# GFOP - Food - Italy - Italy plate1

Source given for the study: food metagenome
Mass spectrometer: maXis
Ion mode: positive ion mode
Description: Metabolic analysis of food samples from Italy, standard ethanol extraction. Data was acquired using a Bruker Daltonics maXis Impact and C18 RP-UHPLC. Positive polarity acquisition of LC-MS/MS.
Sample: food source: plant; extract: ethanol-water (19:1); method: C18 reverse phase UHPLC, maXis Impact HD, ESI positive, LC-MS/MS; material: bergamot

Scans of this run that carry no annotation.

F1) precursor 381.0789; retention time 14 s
[
[143.016:18]
[146.025:8]
[149.007:8]
[155.024:26]
[158.994:10]
[160.094:6]
[161.031:24]
[164.029:8]
[170.031:13]
[173.030:12]
[182.032:6]
[182.057:6]
[185.029:9]
[190.020:5]
[191.036:26]
[200.044:77]
[201.012:8]
[201.044:6]
[203.051:73]
[208.971:15]
[209.050:13]
[219.019:14]
[236.075:6]
[247.910:9]
[263.060:11]
[290.077:8]
[381.078:100]
]

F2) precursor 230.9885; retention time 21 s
[
[70.065:12]
[96.077:4]
[114.054:8]
[142.084:91]
[143.088:8]
[229.153:100]
]

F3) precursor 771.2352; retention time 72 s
[
[287.108:8]
[331.099:100]
[332.108:10]
[463.126:42]
[464.127:11]
[465.125:5]
]

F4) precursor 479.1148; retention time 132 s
[
[185.016:5]
[317.085:10]
[479.115:100]
]

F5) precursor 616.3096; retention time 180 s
[
[129.102:36]
[169.131:42]
[197.126:36]
[279.092:39]
[301.069:51]
[337.102:54]
[351.964:33]
[393.967:35]
[455.989:64]
[475.992:43]
[477.987:64]
[540.003:100]
[558.011:72]
]

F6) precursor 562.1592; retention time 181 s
[
[127.038:3]
[131.049:2]
[133.064:18]
[161.058:100]
[162.061:9]
[193.084:57]
[194.090:3]
[212.035:2]
[279.087:2]
]

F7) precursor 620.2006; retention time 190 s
[
[161.059:15]
[193.084:14]
[269.935:2]
[287.946:2]
[289.943:4]
[291.935:2]
[329.955:3]
[331.951:9]
[333.949:3]
[345.114:4]
[349.964:2]
[351.957:7]
[353.956:3]
[373.964:4]
[391.975:2]
[393.970:18]
[395.962:2]
[413.976:14]
[415.973:13]
[455.987:14]
[457.987:5]
[475.994:21]
[477.989:34]
[478.986:5]
[540.005:100]
[541.007:10]
[558.017:31]
[559.016:5]
]

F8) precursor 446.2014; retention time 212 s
[
[163.036:6]
[287.053:7]
[297.075:3]
[299.054:100]
[300.060:12]
[311.052:8]
[313.068:6]
[325.034:4]
[325.068:17]
[326.073:4]
[329.064:95]
[330.068:10]
[339.085:23]
[349.062:3]
[353.065:36]
[354.065:3]
[365.063:25]
[366.065:3]
[367.081:5]
[377.064:15]
[395.074:22]
[396.075:3]
[413.081:9]
[431.094:3]
]

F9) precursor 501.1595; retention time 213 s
[
[97.032:2]
[105.069:4]
[127.037:5]
[133.063:11]
[134.067:2]
[161.058:60]
[162.020:6]
[162.062:5]
[163.057:2]
[177.053:4]
[179.045:9]
[179.069:2]
[193.048:100]
[193.085:21]
[194.051:16]
[194.089:3]
[195.052:2]
[233.058:5]
[308.091:4]
]

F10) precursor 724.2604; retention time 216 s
[
[105.068:5]
[133.100:51]
[145.059:92]
[162.021:16]
[165.072:10]
[179.047:32]
[191.088:10]
[202.051:10]
[208.114:13]
[217.063:56]
[219.078:13]
[233.058:11]
[274.102:23]
[289.081:6]
[294.112:8]
[308.089:19]
[311.141:58]
[312.139:9]
[329.151:39]
[364.116:24]
[365.119:5]
[365.150:6]
[383.163:11]
[440.185:36]
[441.188:6]
[458.195:100]
[459.198:18]
[460.192:9]
]

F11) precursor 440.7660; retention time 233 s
[
[185.160:15]
[193.048:34]
[229.154:41]
[287.036:13]
[289.056:33]
[355.172:27]
[379.170:9]
[395.158:11]
[397.182:100]
[398.187:13]
[439.160:27]
]

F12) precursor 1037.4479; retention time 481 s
[
[224.006:5]
[225.014:13]
[243.026:2]
[332.025:2]
[361.140:100]
[362.143:22]
[363.147:3]
[379.151:16]
[380.155:4]
]

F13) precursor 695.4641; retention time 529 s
[
[107.087:6]
[109.102:6]
[120.965:7]
[121.100:5]
[135.115:5]
[147.112:4]
[149.132:5]
[155.008:7]
[163.146:5]
[183.039:4]
[239.235:4]
[261.221:13]
[262.227:4]
[313.274:9]
[317.251:4]
[335.260:9]
[573.487:100]
[574.493:27]
[575.502:7]
[595.469:12]
[596.470:4]
[597.491:16]
[598.487:8]
[599.505:18]
[600.509:7]
[601.512:4]
[692.492:4]
[693.452:11]
]

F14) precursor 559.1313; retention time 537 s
[
[223.066:13]
[224.065:7]
[225.043:12]
[227.037:6]
[285.013:7]
[287.008:7]
[299.056:7]
[300.057:5]
[301.059:16]
[357.069:14]
[358.072:8]
[559.132:100]
]

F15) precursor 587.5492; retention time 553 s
[
[558.016:5]
[587.549:100]
]

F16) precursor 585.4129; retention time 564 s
[
[585.412:100]
]

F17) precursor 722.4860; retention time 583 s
[
[107.084:5]
[121.098:5]
[123.114:6]
[135.115:8]
[148.997:87]
[150.002:7]
[183.043:7]
[261.219:11]
[335.255:6]
[443.254:6]
[461.267:8]
[465.235:15]
[573.489:51]
[574.493:13]
[575.494:6]
[578.514:6]
[595.469:100]
[596.476:29]
[597.484:20]
[598.491:6]
[599.502:67]
[600.506:27]
[601.507:5]
[621.491:10]
[622.486:8]
[719.456:5]
[719.533:11]
[722.486:37]
]

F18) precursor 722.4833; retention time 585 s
[
[95.084:9]
[121.099:13]
[135.113:10]
[148.995:100]
[149.129:7]
[167.006:6]
[183.042:12]
[239.234:8]
[261.219:8]
[335.256:8]
[337.268:7]
[339.284:11]
[465.240:14]
[573.487:41]
[574.489:13]
[576.514:6]
[577.508:8]
[578.508:10]
[595.470:91]
[596.472:42]
[597.483:27]
[598.491:10]
[599.504:69]
[600.505:20]
[621.487:12]
[622.495:7]
[719.459:7]
[722.484:41]
]

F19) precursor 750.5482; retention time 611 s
[
[123.115:2]
[133.103:2]
[148.996:9]
[167.005:1]
[184.073:13]
[243.215:2]
[313.270:3]
[335.251:2]
[361.275:3]
[392.302:1]
[573.491:2]
[575.487:1]
[599.504:3]
[621.487:9]
[622.485:4]
[625.515:2]
[626.522:2]
[747.491:8]
[748.499:7]
[750.548:100]
]

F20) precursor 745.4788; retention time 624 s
[
[95.086:10]
[148.996:69]
[184.073:96]
[262.251:83]
[263.253:16]
[278.282:12]
[290.285:48]
[291.285:10]
[465.238:11]
[544.508:19]
[546.520:14]
[562.521:26]
[573.493:17]
[574.492:13]
[597.487:12]
[598.489:11]
[599.497:23]
[600.508:13]
[601.519:84]
[602.524:54]
[603.538:25]
[619.468:41]
[620.477:13]
[621.487:22]
[623.499:13]
[724.573:12]
[743.463:26]
[745.478:100]
]

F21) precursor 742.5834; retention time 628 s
[
[148.996:33]
[149.041:20]
[167.053:22]
[184.072:100]
[239.095:28]
[250.252:17]
[262.251:76]
[263.255:14]
[290.284:17]
[299.062:58]
[300.060:24]
[301.060:14]
[355.069:15]
[359.028:31]
[415.036:17]
[544.509:18]
[562.517:22]
[597.489:43]
[598.489:88]
[599.494:41]
[600.507:14]
[601.520:60]
[602.522:29]
[603.535:22]
[613.520:20]
[619.470:26]
[620.479:13]
[740.563:40]
]

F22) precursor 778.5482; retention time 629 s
[
[167.052:4]
[184.072:100]
[185.076:5]
[223.063:11]
[225.044:2]
[281.051:3]
[285.009:6]
[297.084:3]
[299.061:13]
[300.060:4]
[301.059:3]
[355.070:24]
[356.071:8]
[357.068:5]
[358.070:2]
[359.029:9]
[360.029:2]
[371.100:8]
[372.097:2]
[429.090:4]
[430.095:3]
[445.117:4]
[597.488:2]
[615.498:2]
[778.543:8]
]

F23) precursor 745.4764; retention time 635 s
[
[135.117:5]
[148.995:71]
[184.071:61]
[263.233:5]
[301.210:9]
[465.236:9]
[467.255:10]
[468.252:5]
[573.487:12]
[574.482:49]
[575.482:21]
[576.486:5]
[597.485:18]
[599.504:9]
[601.515:55]
[602.527:31]
[603.525:9]
[604.540:6]
[619.475:27]
[620.478:9]
[621.482:19]
[623.499:17]
[624.515:7]
[743.456:15]
[745.477:100]
]

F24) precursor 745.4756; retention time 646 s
[
[135.117:5]
[148.997:54]
[184.072:29]
[301.210:11]
[325.216:4]
[465.236:10]
[467.248:6]
[489.236:9]
[573.480:6]
[574.483:7]
[575.510:5]
[597.498:6]
[599.502:12]
[601.518:43]
[602.521:14]
[619.470:18]
[620.464:5]
[621.493:14]
[622.490:10]
[623.500:32]
[624.498:7]
[743.467:18]
[745.477:100]
]

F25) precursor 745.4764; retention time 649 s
[
[109.100:4]
[123.116:7]
[148.996:72]
[170.980:5]
[183.046:5]
[184.073:27]
[263.235:4]
[301.212:11]
[465.237:11]
[467.258:11]
[468.256:5]
[469.259:5]
[489.235:8]
[573.479:6]
[575.500:6]
[597.487:5]
[599.505:11]
[600.504:4]
[601.518:41]
[602.524:17]
[603.522:5]
[619.475:13]
[620.475:8]
[621.484:13]
[622.490:6]
[623.503:29]
[743.457:14]
[745.477:100]
]

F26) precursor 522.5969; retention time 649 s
[
[522.599:100]
]

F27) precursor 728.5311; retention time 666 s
[
[95.086:5]
[97.102:3]
[109.099:3]
[121.102:3]
[123.117:3]
[135.115:6]
[147.117:3]
[148.995:34]
[149.128:3]
[183.039:8]
[201.050:3]
[263.234:7]
[265.252:4]
[337.275:7]
[339.288:7]
[575.511:3]
[577.511:9]
[585.478:3]
[587.508:3]
[598.487:5]
[599.498:30]
[600.501:14]
[601.521:100]
[602.523:38]
[603.529:11]
[685.436:6]
[725.501:25]
[726.504:5]
]

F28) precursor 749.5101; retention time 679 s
[
[95.083:3]
[148.996:100]
[167.004:5]
[263.233:4]
[265.253:5]
[444.261:3]
[465.235:3]
[467.254:10]
[468.253:3]
[469.274:6]
[487.276:4]
[599.503:4]
[601.522:26]
[602.523:14]
[603.531:5]
[621.488:8]
[622.487:5]
[623.499:48]
[624.504:31]
[625.516:5]
[746.482:22]
[747.492:18]
[749.513:61]
]

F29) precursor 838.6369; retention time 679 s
[
[662.600:1]
[838.639:100]
]

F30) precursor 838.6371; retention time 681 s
[
[613.480:2]
[838.639:100]
]

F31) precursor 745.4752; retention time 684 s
[
[148.997:68]
[170.977:9]
[184.072:4]
[301.210:15]
[325.212:5]
[443.251:10]
[465.236:12]
[467.254:18]
[489.239:10]
[599.500:6]
[601.517:31]
[602.525:9]
[603.534:5]
[617.446:4]
[619.457:6]
[621.476:5]
[623.501:37]
[624.498:12]
[743.460:21]
[745.477:100]
]

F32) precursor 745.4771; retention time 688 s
[
[148.996:45]
[149.131:4]
[170.980:6]
[184.072:7]
[265.261:3]
[301.209:10]
[325.207:6]
[443.254:5]
[465.229:6]
[466.241:4]
[467.252:11]
[469.263:4]
[489.233:10]
[599.506:9]
[601.521:29]
[602.521:6]
[619.477:6]
[621.486:6]
[622.488:4]
[623.502:26]
[624.506:8]
[743.461:11]
[745.477:100]
]

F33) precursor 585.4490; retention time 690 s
[
[298.312:6]
[311.295:7]
[529.393:7]
[582.577:3]
[583.586:4]
[585.448:100]
]

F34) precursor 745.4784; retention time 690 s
[
[148.996:39]
[167.008:4]
[170.977:5]
[184.070:4]
[263.230:3]
[265.256:3]
[301.212:8]
[325.215:3]
[465.230:4]
[467.252:10]
[489.231:8]
[599.505:4]
[601.521:17]
[602.519:4]
[619.478:4]
[621.491:7]
[623.502:21]
[624.504:8]
[641.504:3]
[743.460:15]
[745.478:100]
]

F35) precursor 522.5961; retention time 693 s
[
[268.261:10]
[282.276:7]
[298.345:4]
[522.599:100]
]

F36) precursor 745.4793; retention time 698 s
[
[121.098:6]
[148.996:100]
[167.007:10]
[183.037:4]
[184.072:4]
[263.238:7]
[443.258:5]
[465.235:6]
[467.251:18]
[469.272:5]
[489.237:6]
[597.493:5]
[599.502:9]
[601.521:46]
[602.521:18]
[619.472:10]
[621.486:20]
[623.498:60]
[624.502:13]
[743.463:19]
[745.476:90]
]

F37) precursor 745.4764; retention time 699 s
[
[148.995:36]
[167.007:3]
[170.977:5]
[184.070:3]
[301.214:9]
[325.214:7]
[443.255:5]
[465.237:7]
[467.253:13]
[468.260:3]
[489.237:9]
[599.505:3]
[601.515:22]
[602.527:5]
[619.463:3]
[621.484:9]
[623.502:25]
[624.503:10]
[642.521:3]
[743.459:16]
[745.474:100]
]

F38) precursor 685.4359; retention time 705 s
[
[683.435:1]
[685.437:100]
]

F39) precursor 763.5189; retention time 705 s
[
[101.070:100]
[575.502:22]
[576.513:12]
[761.441:5]
]

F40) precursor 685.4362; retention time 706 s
[
[685.436:100]
]

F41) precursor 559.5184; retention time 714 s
[
[559.417:5]
[559.519:100]
]

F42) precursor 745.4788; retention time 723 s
[
[148.995:29]
[170.979:9]
[301.209:12]
[325.213:9]
[326.212:3]
[443.254:3]
[465.235:6]
[467.254:12]
[487.220:2]
[489.237:11]
[599.502:3]
[601.523:12]
[602.523:7]
[623.501:14]
[624.499:5]
[743.461:17]
[745.476:100]
]

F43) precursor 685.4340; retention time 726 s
[
[359.253:5]
[615.497:73]
[616.500:31]
[617.506:7]
[685.435:100]
]

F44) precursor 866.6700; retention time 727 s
[
[593.279:1]
[615.498:2]
[866.670:100]
]

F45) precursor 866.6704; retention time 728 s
[
[866.671:100]
]

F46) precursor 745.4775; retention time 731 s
[
[148.997:28]
[167.008:6]
[170.978:8]
[301.209:11]
[325.214:5]
[465.237:9]
[467.251:14]
[468.248:4]
[487.224:3]
[489.238:15]
[490.242:3]
[599.511:9]
[601.518:9]
[602.539:4]
[621.488:11]
[622.494:5]
[623.498:23]
[743.461:15]
[745.477:100]
]

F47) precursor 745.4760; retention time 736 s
[
[148.996:28]
[170.974:5]
[301.208:3]
[325.212:5]
[443.250:6]
[465.229:6]
[467.253:12]
[489.242:10]
[599.500:12]
[601.522:10]
[621.487:12]
[623.501:14]
[624.512:5]
[743.457:13]
[745.477:100]
]

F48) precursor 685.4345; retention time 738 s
[
[683.528:5]
[685.435:100]
]

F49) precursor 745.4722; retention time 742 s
[
[148.995:47]
[170.981:4]
[301.212:9]
[465.239:6]
[467.251:10]
[469.266:5]
[489.234:11]
[599.503:6]
[600.498:4]
[601.517:12]
[621.487:23]
[622.489:12]
[623.502:16]
[743.462:16]
[745.478:100]
]

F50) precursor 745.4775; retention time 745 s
[
[148.997:58]
[167.006:6]
[170.978:8]
[301.202:4]
[443.257:5]
[467.252:12]
[489.239:6]
[599.502:6]
[601.518:10]
[602.530:5]
[621.488:18]
[622.489:9]
[623.497:17]
[624.502:6]
[743.460:13]
[745.476:100]
]

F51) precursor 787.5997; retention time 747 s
[
[124.090:5]
[187.035:100]
[188.036:12]
[205.046:7]
[623.553:17]
[624.556:9]
[787.602:77]
]
